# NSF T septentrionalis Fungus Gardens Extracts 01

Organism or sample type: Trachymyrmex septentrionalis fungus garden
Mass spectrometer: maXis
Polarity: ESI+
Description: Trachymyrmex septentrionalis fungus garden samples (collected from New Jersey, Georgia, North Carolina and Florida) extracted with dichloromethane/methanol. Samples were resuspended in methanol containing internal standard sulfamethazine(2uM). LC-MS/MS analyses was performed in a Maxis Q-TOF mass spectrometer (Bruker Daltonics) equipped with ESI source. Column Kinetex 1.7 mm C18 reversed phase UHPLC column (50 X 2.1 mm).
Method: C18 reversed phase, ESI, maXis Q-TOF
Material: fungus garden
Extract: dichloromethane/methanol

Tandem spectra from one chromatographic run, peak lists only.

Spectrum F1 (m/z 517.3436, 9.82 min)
181.0464 -> I=49
187.1470 -> I=38
189.1664 -> I=46
202.1773 -> I=58
208.1728 -> I=41
233.1860 -> I=40
235.1715 -> I=38
251.0456 -> I=651
252.0431 -> I=37
267.2180 -> I=37
291.1519 -> I=39
307.1074 -> I=1000
308.1111 -> I=171
309.1157 -> I=67
363.1707 -> I=958
364.1711 -> I=202
381.1855 -> I=37
391.2185 -> I=37
407.2462 -> I=42
419.2328 -> I=36
423.1724 -> I=43
434.4528 -> I=48
443.3813 -> I=69
475.4199 -> I=38
495.8326 -> I=42
515.3674 -> I=55
515.4470 -> I=55
517.3370 -> I=71

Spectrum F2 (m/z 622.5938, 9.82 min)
211.1284 -> I=409
223.0984 -> I=426
224.0952 -> I=603
243.2139 -> I=603
247.2426 -> I=426
255.2107 -> I=500
261.2223 -> I=466
274.9748 -> I=466
278.2831 -> I=460
279.1867 -> I=665
282.2257 -> I=512
282.2792 -> I=404
283.2809 -> I=728
293.2388 -> I=449
300.2823 -> I=386
311.2352 -> I=466
322.1913 -> I=489
337.1943 -> I=500
388.2749 -> I=455
478.9780 -> I=563
506.7513 -> I=398
539.9932 -> I=676
541.0003 -> I=512
581.2589 -> I=551
589.4929 -> I=557
619.6145 -> I=557
620.4815 -> I=489
620.6255 -> I=1000

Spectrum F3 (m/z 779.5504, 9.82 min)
184.0738 -> I=1000
279.2492 -> I=33
327.0827 -> I=50
355.0710 -> I=34
359.0332 -> I=41
395.3720 -> I=48
453.2248 -> I=75
467.2264 -> I=49
480.1188 -> I=45
579.3624 -> I=240
580.3595 -> I=54
593.3774 -> I=236
594.3726 -> I=139
604.5338 -> I=38
637.5121 -> I=75
638.5182 -> I=33
693.9742 -> I=50
694.0109 -> I=39
706.5813 -> I=40
719.4518 -> I=37
719.5143 -> I=862
720.5207 -> I=294
721.5187 -> I=45
722.5327 -> I=56
733.5455 -> I=34
775.6259 -> I=47
777.5421 -> I=127
777.6409 -> I=38

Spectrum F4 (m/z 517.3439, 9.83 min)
167.9955 -> I=74
181.0468 -> I=63
217.1573 -> I=49
225.1768 -> I=43
251.0459 -> I=358
252.0453 -> I=53
270.2212 -> I=84
295.1282 -> I=65
298.1127 -> I=54
307.1098 -> I=607
308.1124 -> I=85
309.1264 -> I=48
347.2184 -> I=37
362.0929 -> I=42
363.1735 -> I=1000
363.2760 -> I=38
363.9639 -> I=38
364.1791 -> I=281
364.3029 -> I=45
365.2835 -> I=34
394.3084 -> I=44
407.2399 -> I=98
419.2241 -> I=55
514.3806 -> I=51
515.2327 -> I=50
515.3527 -> I=115
515.4352 -> I=50
515.5274 -> I=43

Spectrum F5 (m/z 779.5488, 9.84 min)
184.0743 -> I=1000
184.1104 -> I=43
185.0585 -> I=31
187.1476 -> I=32
283.0329 -> I=44
323.1709 -> I=35
334.1531 -> I=36
357.0702 -> I=55
403.2174 -> I=45
417.2821 -> I=48
453.2190 -> I=79
454.2221 -> I=59
467.2231 -> I=57
532.3326 -> I=46
575.4981 -> I=31
579.3621 -> I=151
580.3643 -> I=102
593.3754 -> I=285
594.3728 -> I=60
693.9993 -> I=56
717.5771 -> I=35
719.5181 -> I=749
720.5190 -> I=450
721.5234 -> I=130
723.5229 -> I=31
775.6053 -> I=39
776.5245 -> I=33
777.5991 -> I=40

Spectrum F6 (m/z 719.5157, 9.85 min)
264.2722 -> I=48
265.2787 -> I=46
277.2124 -> I=73
279.2321 -> I=49
327.0777 -> I=278
327.1174 -> I=48
337.2691 -> I=53
405.3520 -> I=80
409.3884 -> I=60
423.3621 -> I=110
453.2171 -> I=555
454.2195 -> I=93
467.2340 -> I=125
468.2339 -> I=84
536.5010 -> I=82
575.5023 -> I=309
576.5024 -> I=279
577.5172 -> I=213
578.5209 -> I=54
579.3588 -> I=407
579.5282 -> I=53
580.3603 -> I=182
593.3730 -> I=642
594.3795 -> I=280
603.5271 -> I=70
717.5260 -> I=47
717.5880 -> I=106
719.5162 -> I=1000

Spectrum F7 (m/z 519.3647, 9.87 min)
189.1637 -> I=90
199.9652 -> I=70
207.2224 -> I=112
236.1724 -> I=64
242.1348 -> I=120
243.2165 -> I=73
248.2443 -> I=90
278.2428 -> I=92
295.1113 -> I=59
307.1071 -> I=76
307.1419 -> I=80
308.1013 -> I=89
317.1898 -> I=99
319.2224 -> I=138
345.2371 -> I=76
363.1741 -> I=620
364.1604 -> I=93
407.2405 -> I=263
407.3280 -> I=65
408.2482 -> I=95
446.2750 -> I=59
455.2755 -> I=65
455.4475 -> I=63
457.3958 -> I=98
461.3085 -> I=62
486.5629 -> I=86
517.4548 -> I=87
519.3677 -> I=1000

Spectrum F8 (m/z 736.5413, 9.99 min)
239.0563 -> I=65
279.1937 -> I=41
327.0768 -> I=45
391.2336 -> I=43
405.3431 -> I=54
407.3639 -> I=47
423.3557 -> I=76
451.3204 -> I=40
453.2206 -> I=201
549.4968 -> I=40
554.0073 -> I=54
579.3646 -> I=191
591.5414 -> I=105
592.5370 -> I=63
593.3743 -> I=621
593.5407 -> I=84
594.3752 -> I=172
595.3782 -> I=39
597.4846 -> I=56
599.4904 -> I=41
599.5287 -> I=45
719.5162 -> I=1000
720.5197 -> I=363
721.5275 -> I=115
722.5287 -> I=56
733.5300 -> I=55
733.5627 -> I=41
734.5902 -> I=58

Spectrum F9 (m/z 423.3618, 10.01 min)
173.1355 -> I=100
173.9964 -> I=117
177.1609 -> I=195
189.1649 -> I=120
192.1893 -> I=133
199.1504 -> I=121
205.1897 -> I=85
213.1285 -> I=85
213.1676 -> I=100
215.1825 -> I=42
217.1554 -> I=126
231.1815 -> I=127
245.2251 -> I=75
271.2447 -> I=130
285.2236 -> I=114
299.2440 -> I=155
305.2267 -> I=72
310.3125 -> I=77
313.2610 -> I=133
315.2629 -> I=117
322.2731 -> I=103
337.2853 -> I=98
341.3617 -> I=81
367.1833 -> I=100
403.3364 -> I=124
406.3651 -> I=120
423.3583 -> I=1000

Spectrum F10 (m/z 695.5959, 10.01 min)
189.1632 -> I=256
201.1192 -> I=94
205.1946 -> I=199
213.1603 -> I=94
214.1706 -> I=113
233.1687 -> I=111
235.2094 -> I=184
236.1019 -> I=116
239.2302 -> I=106
254.1951 -> I=125
269.1855 -> I=207
275.1521 -> I=97
297.1367 -> I=95
305.2852 -> I=114
321.2679 -> I=126
336.1886 -> I=97
337.2822 -> I=122
361.2623 -> I=95
377.2491 -> I=119
406.3596 -> I=201
423.3597 -> I=999
424.3659 -> I=119
564.5236 -> I=107
591.3716 -> I=104
599.5013 -> I=360
675.5944 -> I=115
693.6112 -> I=278
695.6030 -> I=1000

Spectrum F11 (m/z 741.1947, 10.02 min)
225.0425 -> I=218
239.0564 -> I=794
241.0703 -> I=412
262.2538 -> I=359
281.0545 -> I=278
282.0537 -> I=238
297.2565 -> I=185
299.0601 -> I=1000
300.0623 -> I=259
319.2245 -> I=202
327.2675 -> I=426
328.2714 -> I=229
341.0156 -> I=523
344.9760 -> I=264
355.0660 -> I=186
359.0291 -> I=862
360.0273 -> I=516
415.0318 -> I=286
416.0451 -> I=199
451.3187 -> I=197
544.4999 -> I=205
580.3648 -> I=340
594.3712 -> I=201
601.5200 -> I=176
720.5192 -> I=395
720.5623 -> I=178
721.5253 -> I=322
739.5970 -> I=191

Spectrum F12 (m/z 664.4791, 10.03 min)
225.0536 -> I=133
229.0679 -> I=113
234.1489 -> I=120
261.1112 -> I=128
262.1423 -> I=113
265.3118 -> I=130
291.2113 -> I=122
306.1272 -> I=118
331.2559 -> I=121
336.2246 -> I=121
345.1888 -> I=166
366.1451 -> I=130
367.3056 -> I=154
380.2016 -> I=124
383.1504 -> I=113
441.2330 -> I=205
492.3270 -> I=303
549.4886 -> I=148
551.3265 -> I=160
552.3472 -> I=884
553.3430 -> I=152
604.4713 -> I=114
661.4634 -> I=489
661.5066 -> I=124
662.4809 -> I=205
662.5316 -> I=254
662.6619 -> I=168
664.4755 -> I=1000

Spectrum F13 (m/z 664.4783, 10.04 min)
191.1853 -> I=88
229.1584 -> I=73
229.2129 -> I=84
232.0656 -> I=91
260.1288 -> I=101
261.1323 -> I=78
269.1697 -> I=94
293.2104 -> I=110
318.2014 -> I=135
334.2074 -> I=106
337.2693 -> I=80
394.2201 -> I=84
436.2680 -> I=96
437.2698 -> I=83
440.2268 -> I=227
441.2314 -> I=101
447.3400 -> I=85
493.3389 -> I=104
495.2722 -> I=108
508.3667 -> I=94
552.3526 -> I=718
553.3591 -> I=114
604.4360 -> I=82
622.4601 -> I=75
661.5003 -> I=96
661.5867 -> I=84
662.5333 -> I=85
664.4764 -> I=1000

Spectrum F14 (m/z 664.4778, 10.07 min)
219.1737 -> I=35
234.1439 -> I=38
260.1295 -> I=57
306.1332 -> I=37
316.1909 -> I=43
336.2166 -> I=49
372.2574 -> I=47
380.2049 -> I=38
381.1931 -> I=39
383.1451 -> I=52
394.2206 -> I=46
396.2390 -> I=120
438.2469 -> I=59
440.2282 -> I=223
441.2268 -> I=40
492.3298 -> I=229
508.3590 -> I=118
548.3934 -> I=48
550.3597 -> I=47
551.3992 -> I=39
552.3548 -> I=674
553.3618 -> I=202
589.4502 -> I=63
604.4608 -> I=59
605.4854 -> I=65
661.4926 -> I=51
662.5007 -> I=155
664.4781 -> I=1000

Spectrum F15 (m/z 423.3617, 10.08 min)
189.1638 -> I=274
192.1807 -> I=133
199.1426 -> I=145
205.1678 -> I=215
227.1756 -> I=118
229.1977 -> I=433
231.1729 -> I=242
234.1952 -> I=116
235.1515 -> I=99
241.1928 -> I=114
246.1930 -> I=133
257.2325 -> I=182
261.0775 -> I=164
261.2143 -> I=97
267.2122 -> I=210
273.2258 -> I=320
278.1993 -> I=97
285.2114 -> I=138
285.2563 -> I=119
321.1756 -> I=101
324.2828 -> I=164
335.1468 -> I=138
382.3572 -> I=95
405.3509 -> I=259
406.3654 -> I=121
421.2408 -> I=95
421.3296 -> I=194
423.3580 -> I=1000

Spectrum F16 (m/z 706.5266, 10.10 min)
187.1491 -> I=70
215.1738 -> I=46
227.1756 -> I=67
271.2003 -> I=50
284.2786 -> I=52
306.1302 -> I=49
352.1404 -> I=83
357.0773 -> I=81
405.3522 -> I=81
406.3536 -> I=72
423.3625 -> I=1000
424.3677 -> I=610
424.4245 -> I=56
425.3746 -> I=56
451.3235 -> I=69
453.3367 -> I=131
454.3377 -> I=49
464.2764 -> I=46
482.2736 -> I=118
483.2729 -> I=52
550.4152 -> I=50
565.5147 -> I=119
589.5143 -> I=48
594.3976 -> I=395
595.3975 -> I=120
645.4598 -> I=50
703.5328 -> I=49
706.5226 -> I=701

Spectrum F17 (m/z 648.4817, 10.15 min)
177.0864 -> I=215
190.1217 -> I=151
217.1250 -> I=75
226.1255 -> I=101
245.1178 -> I=159
265.1809 -> I=157
266.1988 -> I=70
286.1440 -> I=1000
287.1549 -> I=168
304.1511 -> I=187
305.1563 -> I=179
322.1626 -> I=198
332.1389 -> I=93
332.2199 -> I=126
337.2341 -> I=81
339.2937 -> I=71
350.1597 -> I=142
360.2167 -> I=221
369.3108 -> I=70
378.2279 -> I=764
379.2358 -> I=157
406.2234 -> I=406
407.2281 -> I=136
434.2900 -> I=113
462.2932 -> I=94
490.3508 -> I=156
536.3518 -> I=86
645.4619 -> I=81

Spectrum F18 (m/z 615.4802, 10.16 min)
177.0906 -> I=1000
178.0880 -> I=167
179.0617 -> I=83
179.1058 -> I=148
181.1124 -> I=95
193.1208 -> I=751
195.0621 -> I=248
210.2284 -> I=82
214.0771 -> I=79
223.0595 -> I=238
237.1445 -> I=89
251.1294 -> I=86
265.1791 -> I=100
267.0952 -> I=93
275.2436 -> I=84
287.2290 -> I=84
309.2084 -> I=363
325.2364 -> I=76
337.2324 -> I=589
377.2578 -> I=86
469.3470 -> I=203
498.3777 -> I=125
562.5179 -> I=108
565.4924 -> I=103
582.5266 -> I=93
591.1151 -> I=89
613.5624 -> I=89
615.4747 -> I=83

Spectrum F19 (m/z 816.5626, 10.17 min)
184.0725 -> I=119
240.2381 -> I=43
265.1075 -> I=43
281.1016 -> I=146
283.1195 -> I=365
293.1695 -> I=85
302.3055 -> I=46
305.1083 -> I=47
305.1558 -> I=48
320.1432 -> I=47
325.1303 -> I=158
339.1462 -> I=56
343.1352 -> I=52
362.1574 -> I=79
363.1603 -> I=86
381.1757 -> I=53
408.2275 -> I=43
437.2328 -> I=48
438.2373 -> I=47
577.2455 -> I=52
650.4174 -> I=46
756.5367 -> I=101
757.5425 -> I=99
759.5118 -> I=55
813.6161 -> I=43
814.5381 -> I=208
815.0301 -> I=86
816.5590 -> I=1000

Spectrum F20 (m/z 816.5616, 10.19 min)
200.1151 -> I=54
204.1802 -> I=54
221.1219 -> I=53
225.0654 -> I=64
259.1241 -> I=73
278.2500 -> I=63
281.0985 -> I=76
283.1489 -> I=55
307.2769 -> I=70
308.2933 -> I=62
320.1385 -> I=67
323.1125 -> I=67
338.3067 -> I=61
339.1441 -> I=59
353.2923 -> I=89
359.2650 -> I=55
363.1638 -> I=58
380.1705 -> I=79
380.2038 -> I=54
382.1720 -> I=66
391.2949 -> I=71
707.4626 -> I=57
754.5251 -> I=54
756.5410 -> I=70
759.4415 -> I=70
814.5444 -> I=229
815.0375 -> I=109
816.5597 -> I=1000

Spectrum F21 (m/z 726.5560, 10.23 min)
211.0659 -> I=375
219.0673 -> I=217
221.0792 -> I=234
228.0875 -> I=1000
229.0800 -> I=185
237.0736 -> I=237
239.0961 -> I=222
244.1326 -> I=452
246.1494 -> I=972
247.1569 -> I=222
290.1424 -> I=763
291.1410 -> I=182
312.2170 -> I=202
318.1369 -> I=476
322.1995 -> I=294
330.1563 -> I=295
336.1440 -> I=889
340.2125 -> I=803
358.2248 -> I=491
392.2152 -> I=231
407.3661 -> I=180
442.2781 -> I=454
452.3368 -> I=531
453.3375 -> I=308
470.3419 -> I=265
554.4019 -> I=819
589.5247 -> I=183
666.5226 -> I=317

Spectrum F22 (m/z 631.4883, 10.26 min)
171.1167 -> I=63
175.1404 -> I=58
193.0523 -> I=76
203.1770 -> I=53
221.0456 -> I=56
221.2327 -> I=58
222.0472 -> I=102
223.0601 -> I=167
225.1131 -> I=67
232.2087 -> I=64
239.0555 -> I=113
241.0672 -> I=58
250.2668 -> I=64
263.1656 -> I=66
263.2301 -> I=69
281.2765 -> I=65
284.1928 -> I=55
286.0167 -> I=63
319.2303 -> I=67
375.2556 -> I=114
409.3768 -> I=55
435.3409 -> I=55
520.4654 -> I=60
521.3228 -> I=66
589.7975 -> I=76
628.5566 -> I=74
629.4785 -> I=173
631.4922 -> I=1000

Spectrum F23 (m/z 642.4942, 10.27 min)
175.0407 -> I=51
183.0616 -> I=87
193.0483 -> I=486
202.0734 -> I=56
211.0600 -> I=726
212.0617 -> I=54
217.1493 -> I=60
229.0702 -> I=1000
230.0721 -> I=61
237.0717 -> I=49
243.1519 -> I=56
249.1823 -> I=48
293.1166 -> I=53
293.2054 -> I=51
313.2712 -> I=83
314.1992 -> I=46
325.1965 -> I=52
341.1930 -> I=70
342.1969 -> I=46
408.3094 -> I=97
409.3153 -> I=50
444.3217 -> I=48
467.3751 -> I=44
525.2171 -> I=48
607.4892 -> I=46
639.4150 -> I=60
639.4549 -> I=49
640.6218 -> I=56

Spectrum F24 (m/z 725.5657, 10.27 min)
220.1324 -> I=99
228.0889 -> I=106
230.1158 -> I=164
237.0765 -> I=405
239.0937 -> I=206
244.1349 -> I=238
246.1460 -> I=338
248.1303 -> I=245
250.1482 -> I=131
261.0746 -> I=112
276.1353 -> I=102
290.1321 -> I=358
294.1343 -> I=1000
295.1373 -> I=257
312.1441 -> I=459
318.1227 -> I=92
334.1323 -> I=90
336.1435 -> I=439
424.3675 -> I=95
453.3411 -> I=85
581.3717 -> I=106
666.5179 -> I=90
721.5721 -> I=107
722.5803 -> I=319
723.4515 -> I=161
723.5196 -> I=175
723.5681 -> I=127
725.5651 -> I=117

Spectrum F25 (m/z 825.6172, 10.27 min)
270.1482 -> I=43
283.1162 -> I=49
284.1154 -> I=61
288.1575 -> I=112
295.1189 -> I=48
304.1469 -> I=71
305.1500 -> I=46
306.1684 -> I=138
316.1549 -> I=111
329.2093 -> I=40
332.1501 -> I=205
333.1516 -> I=53
334.1654 -> I=1000
335.1736 -> I=142
340.2103 -> I=55
352.1736 -> I=297
368.2054 -> I=63
423.3640 -> I=80
464.2970 -> I=50
477.3429 -> I=46
480.3282 -> I=127
481.3527 -> I=93
498.3488 -> I=61
659.5272 -> I=51
768.5294 -> I=53
770.5452 -> I=42
822.5353 -> I=95
823.5506 -> I=52

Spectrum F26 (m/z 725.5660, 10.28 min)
182.0835 -> I=100
217.2007 -> I=104
220.1327 -> I=143
222.1487 -> I=103
230.1185 -> I=104
241.1356 -> I=72
244.1354 -> I=125
245.1421 -> I=83
246.1496 -> I=89
248.1259 -> I=86
251.0900 -> I=87
266.1337 -> I=138
267.1363 -> I=79
276.1183 -> I=86
290.1378 -> I=86
294.1328 -> I=1000
295.1330 -> I=84
312.1440 -> I=196
318.1348 -> I=96
334.1332 -> I=74
340.2097 -> I=72
399.3525 -> I=74
405.3402 -> I=69
423.3704 -> I=87
455.3473 -> I=87
495.2631 -> I=64
627.4643 -> I=74
722.5812 -> I=143

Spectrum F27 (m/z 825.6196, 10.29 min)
260.1628 -> I=63
268.1262 -> I=44
270.1454 -> I=31
288.1567 -> I=52
295.1219 -> I=67
306.1673 -> I=87
316.1588 -> I=53
317.1521 -> I=38
332.1505 -> I=73
334.1648 -> I=1000
335.1703 -> I=182
336.1631 -> I=34
350.1599 -> I=67
351.1577 -> I=33
352.1765 -> I=452
353.1822 -> I=185
354.1788 -> I=38
390.1994 -> I=34
407.3651 -> I=40
452.3276 -> I=41
464.2954 -> I=54
477.3142 -> I=33
480.3321 -> I=66
567.3737 -> I=35
720.4100 -> I=32

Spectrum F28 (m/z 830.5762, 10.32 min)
253.2223 -> I=16
261.2225 -> I=17
270.1436 -> I=21
279.1227 -> I=20
288.1595 -> I=33
289.1669 -> I=32
293.2618 -> I=16
297.1279 -> I=28
309.1674 -> I=15
311.1101 -> I=24
316.1539 -> I=16
334.1646 -> I=93
335.1648 -> I=55
352.1750 -> I=67
353.1808 -> I=24
579.3621 -> I=24
658.4328 -> I=30
705.4962 -> I=28
710.5297 -> I=15
718.4479 -> I=37
768.5276 -> I=26
769.5222 -> I=15
770.5555 -> I=120
771.5525 -> I=36
772.5602 -> I=20
827.5905 -> I=18
828.5682 -> I=72
830.5732 -> I=1000

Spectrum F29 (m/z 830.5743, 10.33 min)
205.1185 -> I=14
219.1749 -> I=14
227.1255 -> I=14
263.1616 -> I=15
269.2290 -> I=14
277.1100 -> I=22
282.1608 -> I=14
286.1488 -> I=15
288.1540 -> I=14
295.1088 -> I=23
296.1775 -> I=16
306.1707 -> I=31
316.1555 -> I=15
334.1663 -> I=116
334.2105 -> I=15
335.1642 -> I=50
352.1731 -> I=81
353.1784 -> I=37
454.2420 -> I=14
579.3547 -> I=16
650.5789 -> I=24
658.4344 -> I=14
705.5361 -> I=15
768.5473 -> I=21
770.5490 -> I=128
771.5562 -> I=65
828.5577 -> I=54
830.5760 -> I=1000

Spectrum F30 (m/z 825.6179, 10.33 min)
260.1596 -> I=46
270.1496 -> I=69
272.1292 -> I=30
288.1603 -> I=94
289.1573 -> I=42
290.1855 -> I=44
306.1680 -> I=177
316.1538 -> I=125
322.1609 -> I=31
323.1651 -> I=40
332.1583 -> I=34
334.1645 -> I=1000
335.1676 -> I=167
352.1760 -> I=508
353.1715 -> I=33
368.2024 -> I=35
370.1856 -> I=37
371.1845 -> I=34
464.2938 -> I=36
473.3181 -> I=39
480.3451 -> I=41
594.4326 -> I=30
770.5499 -> I=36
823.6703 -> I=34

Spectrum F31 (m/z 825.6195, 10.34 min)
260.1671 -> I=42
274.1508 -> I=35
288.1587 -> I=136
289.1585 -> I=90
290.1688 -> I=34
295.1157 -> I=42
306.1685 -> I=206
307.1591 -> I=36
316.1536 -> I=122
317.1602 -> I=38
323.1562 -> I=47
332.1468 -> I=139
333.1565 -> I=54
334.1662 -> I=1000
335.1697 -> I=116
336.1638 -> I=52
350.1640 -> I=94
352.1762 -> I=708
353.1784 -> I=233
370.1980 -> I=31
394.1906 -> I=30
464.3059 -> I=53
473.3045 -> I=35
529.3643 -> I=38
768.5469 -> I=35
770.5551 -> I=86

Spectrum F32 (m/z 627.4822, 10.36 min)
171.1093 -> I=200
174.0997 -> I=182
175.1448 -> I=151
188.1669 -> I=151
193.0512 -> I=318
195.0604 -> I=377
211.0569 -> I=182
213.0740 -> I=1000
214.0800 -> I=550
223.0641 -> I=189
225.1610 -> I=193
232.1007 -> I=173
235.0566 -> I=279
254.0051 -> I=151
257.2498 -> I=160
265.1899 -> I=189
277.2126 -> I=217
278.2154 -> I=230
299.0514 -> I=219
314.2824 -> I=184
346.2168 -> I=175
351.3007 -> I=151
355.0648 -> I=200
377.1888 -> I=175
409.3958 -> I=182
429.4108 -> I=180
574.4822 -> I=151
625.5356 -> I=175

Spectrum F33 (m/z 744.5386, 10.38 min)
244.1331 -> I=27
247.0974 -> I=17
251.0903 -> I=36
253.1053 -> I=52
263.2401 -> I=19
271.1152 -> I=17
280.1534 -> I=20
308.1482 -> I=148
309.1513 -> I=124
310.1570 -> I=34
311.2885 -> I=19
460.2746 -> I=26
570.3815 -> I=16
572.3934 -> I=26
575.5094 -> I=15
599.5022 -> I=111
600.5042 -> I=183
601.5060 -> I=50
630.4072 -> I=25
632.4089 -> I=56
633.4110 -> I=27
683.5064 -> I=16
684.5173 -> I=182
685.5206 -> I=60
741.5135 -> I=51
741.5927 -> I=19
742.5118 -> I=91
744.5399 -> I=1000

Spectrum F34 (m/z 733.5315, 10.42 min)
173.1310 -> I=858
185.1284 -> I=295
255.2120 -> I=507
256.2105 -> I=291
288.1237 -> I=401
306.1318 -> I=441
317.1798 -> I=199
327.0841 -> I=256
327.2295 -> I=550
328.2378 -> I=258
345.1784 -> I=490
408.3672 -> I=174
453.2206 -> I=203
467.2302 -> I=625
579.3593 -> I=640
589.5173 -> I=392
590.5194 -> I=375
591.5344 -> I=580
593.3737 -> I=1000
594.3755 -> I=487
607.3972 -> I=350
608.3862 -> I=192
715.5673 -> I=185
719.5198 -> I=980
720.5229 -> I=237
730.5339 -> I=252
731.5521 -> I=483
733.5348 -> I=816

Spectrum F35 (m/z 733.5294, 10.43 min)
173.1325 -> I=434
255.2110 -> I=957
288.1219 -> I=232
306.1292 -> I=347
327.2328 -> I=894
328.2357 -> I=482
345.1728 -> I=561
346.1846 -> I=240
363.1862 -> I=236
407.3653 -> I=169
453.2179 -> I=345
467.2415 -> I=313
579.3582 -> I=221
580.3657 -> I=287
589.5222 -> I=440
590.5214 -> I=209
591.5342 -> I=569
593.3856 -> I=833
594.3660 -> I=229
607.3688 -> I=200
607.4105 -> I=193
608.3864 -> I=264
715.5577 -> I=222
719.5172 -> I=1000
720.5132 -> I=260
730.5638 -> I=188
731.5504 -> I=315
733.5255 -> I=826

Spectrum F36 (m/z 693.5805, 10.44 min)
175.1433 -> I=109
191.1829 -> I=112
195.1191 -> I=113
206.1612 -> I=118
215.1772 -> I=149
224.0945 -> I=135
229.1902 -> I=109
231.1666 -> I=123
233.1244 -> I=126
255.2125 -> I=186
271.2394 -> I=140
293.2106 -> I=116
363.2008 -> I=145
405.3639 -> I=116
405.4131 -> I=132
407.3630 -> I=179
423.3617 -> I=1000
424.3629 -> I=257
435.3273 -> I=136
445.4218 -> I=122
550.4827 -> I=112
575.5027 -> I=285
576.5110 -> I=288
597.4692 -> I=108
675.5759 -> I=119
690.5546 -> I=184
691.4725 -> I=130
691.5230 -> I=157

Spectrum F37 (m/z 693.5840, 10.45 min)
193.2007 -> I=129
197.1338 -> I=101
203.1818 -> I=123
206.1359 -> I=108
211.1691 -> I=92
217.1581 -> I=145
235.2070 -> I=110
239.2376 -> I=144
245.2443 -> I=105
259.1642 -> I=127
268.2021 -> I=95
309.2248 -> I=153
339.2751 -> I=164
363.1791 -> I=96
405.3492 -> I=89
407.3640 -> I=209
421.3487 -> I=206
423.3663 -> I=1000
463.3089 -> I=90
575.5056 -> I=386
576.5144 -> I=196
577.5104 -> I=108
597.4812 -> I=253
599.5009 -> I=95
659.4957 -> I=93
676.5979 -> I=105
690.5425 -> I=169
691.5225 -> I=192

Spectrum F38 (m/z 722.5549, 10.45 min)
182.0798 -> I=244
205.1328 -> I=167
218.1535 -> I=193
228.0864 -> I=172
235.1458 -> I=303
244.1352 -> I=455
262.1477 -> I=745
280.1519 -> I=232
308.1500 -> I=904
309.1483 -> I=291
327.0709 -> I=178
399.3616 -> I=190
424.3588 -> I=168
437.3434 -> I=275
453.2120 -> I=354
454.2240 -> I=213
579.3616 -> I=319
580.3570 -> I=248
593.3734 -> I=548
594.3771 -> I=419
595.3748 -> I=180
608.3940 -> I=178
705.5029 -> I=261
719.5129 -> I=1000
719.5865 -> I=814
720.5280 -> I=284
720.5784 -> I=319
720.6193 -> I=171

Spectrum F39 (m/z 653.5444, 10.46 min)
190.0865 -> I=57
190.1223 -> I=121
192.1403 -> I=203
193.1414 -> I=51
195.0657 -> I=46
216.1031 -> I=69
220.0978 -> I=231
221.0998 -> I=45
235.1212 -> I=85
252.1266 -> I=63
261.2303 -> I=80
262.1071 -> I=568
263.1103 -> I=165
264.1215 -> I=1000
265.1246 -> I=124
278.2461 -> I=55
280.1128 -> I=203
281.1242 -> I=96
282.1348 -> I=279
283.1341 -> I=96
297.2640 -> I=60
313.2627 -> I=48
342.3050 -> I=50
544.3584 -> I=130
545.3579 -> I=49
634.5815 -> I=69
650.4734 -> I=81
651.4728 -> I=46

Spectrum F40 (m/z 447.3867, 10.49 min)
185.1322 -> I=156
187.1498 -> I=143
197.1316 -> I=115
199.1469 -> I=222
201.1622 -> I=144
211.1435 -> I=181
213.1644 -> I=128
224.1641 -> I=115
229.1476 -> I=111
229.1991 -> I=142
239.1886 -> I=109
243.2127 -> I=200
253.1917 -> I=292
254.2083 -> I=122
271.2079 -> I=131
273.2566 -> I=241
275.2690 -> I=154
281.2293 -> I=182
313.2552 -> I=133
327.3054 -> I=174
381.3524 -> I=153
383.3668 -> I=267
384.3722 -> I=106
393.3501 -> I=1000
394.3532 -> I=521
411.3572 -> I=237
412.3672 -> I=195
429.3690 -> I=211

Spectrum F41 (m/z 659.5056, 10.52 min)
199.0735 -> I=18
205.0862 -> I=17
207.0145 -> I=19
210.1982 -> I=18
223.0970 -> I=19
223.2121 -> I=26
225.0811 -> I=27
226.0780 -> I=40
227.0908 -> I=108
228.0932 -> I=23
251.2319 -> I=17
279.2057 -> I=20
313.2751 -> I=40
326.3031 -> I=18
416.2412 -> I=18
434.2553 -> I=56
434.3087 -> I=22
435.2514 -> I=30
453.3589 -> I=24
544.3676 -> I=35
546.3747 -> I=413
547.3750 -> I=230
548.3880 -> I=46
551.3109 -> I=17
656.4942 -> I=84
656.6396 -> I=21
657.4891 -> I=66
659.5062 -> I=1000

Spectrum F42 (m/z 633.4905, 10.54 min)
190.1221 -> I=88
192.1394 -> I=86
199.1480 -> I=41
209.1142 -> I=73
220.1313 -> I=46
225.1087 -> I=480
226.1178 -> I=80
236.1294 -> I=38
259.2009 -> I=39
260.2550 -> I=44
262.1091 -> I=40
263.1084 -> I=45
264.1213 -> I=93
314.2756 -> I=43
338.2758 -> I=44
358.3013 -> I=38
375.0747 -> I=39
434.3610 -> I=38
457.3726 -> I=45
541.5159 -> I=42
594.5287 -> I=39
597.4644 -> I=43
630.5999 -> I=81
631.4348 -> I=40
631.5179 -> I=55
631.5702 -> I=42
631.5926 -> I=42
633.4871 -> I=1000

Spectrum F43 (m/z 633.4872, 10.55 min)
188.1539 -> I=45
217.1045 -> I=57
225.1103 -> I=831
226.1206 -> I=71
227.1305 -> I=49
234.1179 -> I=42
248.1526 -> I=39
254.1387 -> I=68
261.2418 -> I=45
262.1132 -> I=67
264.1216 -> I=205
285.0302 -> I=50
297.2840 -> I=44
303.2310 -> I=43
307.2886 -> I=46
356.0684 -> I=70
409.2929 -> I=40
411.3787 -> I=56
482.2437 -> I=40
489.2495 -> I=51
577.5240 -> I=39
600.4207 -> I=47
613.6155 -> I=39
630.5578 -> I=59
631.3652 -> I=40
631.4932 -> I=83
631.5735 -> I=46
633.4883 -> I=1000

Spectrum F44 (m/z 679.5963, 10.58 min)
187.1486 -> I=133
191.1830 -> I=120
219.2110 -> I=131
241.1393 -> I=86
241.1973 -> I=122
255.2091 -> I=261
255.2361 -> I=76
262.2556 -> I=151
263.2347 -> I=64
271.2554 -> I=67
283.2564 -> I=71
294.2346 -> I=66
298.2711 -> I=120
311.2692 -> I=77
313.2806 -> I=64
407.3694 -> I=629
437.3398 -> I=1000
438.3427 -> I=309
439.3441 -> I=107
551.3335 -> I=126
607.3871 -> I=73
646.6204 -> I=98
664.6249 -> I=168
665.6344 -> I=86
676.4982 -> I=99
677.4453 -> I=126
677.5144 -> I=65
677.5708 -> I=150

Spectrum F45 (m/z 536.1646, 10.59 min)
201.0925 -> I=98
223.0733 -> I=76
237.1173 -> I=72
239.1032 -> I=85
240.0890 -> I=82
250.2564 -> I=95
264.2733 -> I=55
267.0013 -> I=56
269.0143 -> I=90
279.2776 -> I=59
281.0538 -> I=338
282.0446 -> I=65
282.2807 -> I=259
283.0285 -> I=102
283.2783 -> I=103
285.0287 -> I=79
299.0612 -> I=1000
300.0740 -> I=157
301.0609 -> I=166
343.9926 -> I=63
344.9745 -> I=282
345.9949 -> I=77
346.9700 -> I=135
360.0231 -> I=69
362.9994 -> I=70
415.0378 -> I=135
417.0387 -> I=58
534.4239 -> I=112

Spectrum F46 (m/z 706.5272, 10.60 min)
177.0902 -> I=82
187.1495 -> I=95
225.0460 -> I=87
226.1224 -> I=67
249.1832 -> I=81
265.1758 -> I=83
290.1424 -> I=56
292.1168 -> I=59
299.2725 -> I=81
325.2594 -> I=76
329.2433 -> I=71
337.2372 -> I=108
357.0660 -> I=96
377.3152 -> I=64
436.2708 -> I=182
452.3594 -> I=60
482.2696 -> I=62
509.3609 -> I=59
548.3894 -> I=127
551.4260 -> I=68
565.5093 -> I=62
592.3814 -> I=59
594.3988 -> I=346
702.5356 -> I=71
703.5779 -> I=165
703.6700 -> I=62
704.5645 -> I=181
706.5219 -> I=1000

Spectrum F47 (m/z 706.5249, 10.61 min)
177.0900 -> I=648
177.1247 -> I=129
178.0948 -> I=127
193.1213 -> I=159
205.1586 -> I=133
216.1465 -> I=255
265.1810 -> I=279
266.1762 -> I=162
289.1041 -> I=122
334.2011 -> I=130
335.2790 -> I=128
337.2336 -> I=603
338.2412 -> I=136
348.2516 -> I=138
415.2361 -> I=134
423.3704 -> I=189
425.3252 -> I=139
497.3839 -> I=167
548.4055 -> I=256
549.4078 -> I=203
550.4144 -> I=168
564.3779 -> I=132
594.4006 -> I=517
595.3969 -> I=188
703.5776 -> I=285
704.5527 -> I=200
704.7037 -> I=157
706.5295 -> I=1000

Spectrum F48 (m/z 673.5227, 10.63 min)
177.0886 -> I=700
178.0858 -> I=172
179.1053 -> I=69
193.1197 -> I=379
194.1273 -> I=69
207.1215 -> I=66
209.1532 -> I=100
265.1786 -> I=434
266.1794 -> I=134
281.2110 -> I=122
283.2437 -> I=74
285.2582 -> I=72
300.2783 -> I=65
337.2349 -> I=1000
338.2476 -> I=105
405.3516 -> I=234
416.0375 -> I=77
425.3229 -> I=279
426.3299 -> I=94
435.0262 -> I=82
497.3797 -> I=388
498.3749 -> I=74
575.4979 -> I=122
577.5283 -> I=130
654.6011 -> I=65
670.5939 -> I=71
671.5733 -> I=125
673.5300 -> I=134

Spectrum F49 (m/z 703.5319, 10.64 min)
177.0871 -> I=1000
178.0858 -> I=276
182.1516 -> I=157
193.1176 -> I=287
212.1550 -> I=163
245.2205 -> I=165
251.2395 -> I=177
259.2415 -> I=146
262.1469 -> I=266
265.1750 -> I=545
265.2021 -> I=208
267.1823 -> I=172
267.2319 -> I=166
279.2234 -> I=266
281.0463 -> I=161
299.0596 -> I=141
306.3015 -> I=138
337.2356 -> I=584
353.2623 -> I=342
355.0865 -> I=210
359.0236 -> I=172
380.2229 -> I=188
405.3504 -> I=334
425.3251 -> I=154
610.4379 -> I=140
701.4781 -> I=149
701.5781 -> I=390
703.5408 -> I=276

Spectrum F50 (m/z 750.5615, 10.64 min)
179.1518 -> I=85
197.1304 -> I=79
245.1879 -> I=92
253.1639 -> I=87
269.2238 -> I=118
293.2090 -> I=215
406.2943 -> I=85
408.3668 -> I=83
409.2697 -> I=83
409.3793 -> I=139
439.3805 -> I=106
453.2193 -> I=107
467.2530 -> I=122
487.3316 -> I=87
579.3520 -> I=100
590.5144 -> I=95
593.3719 -> I=434
595.3977 -> I=82
607.3890 -> I=119
666.5343 -> I=163
688.5156 -> I=115
716.5630 -> I=85
733.5295 -> I=1000
734.5267 -> I=381
735.5386 -> I=143
747.5795 -> I=255
748.5477 -> I=365
748.6284 -> I=100

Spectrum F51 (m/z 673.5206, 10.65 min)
177.0880 -> I=1000
178.0959 -> I=65
179.1065 -> I=47
193.1201 -> I=314
194.1224 -> I=75
199.1447 -> I=42
239.2365 -> I=53
255.2113 -> I=41
265.1775 -> I=542
265.2729 -> I=43
284.2939 -> I=43
291.2043 -> I=48
313.2813 -> I=42
337.2349 -> I=704
338.2372 -> I=256
405.3556 -> I=83
411.3627 -> I=49
425.3215 -> I=158
426.3312 -> I=73
497.3855 -> I=177
498.3828 -> I=51
558.3668 -> I=48
575.5045 -> I=63
670.4972 -> I=52
670.5726 -> I=45
671.4909 -> I=64
671.5255 -> I=43
673.5278 -> I=71
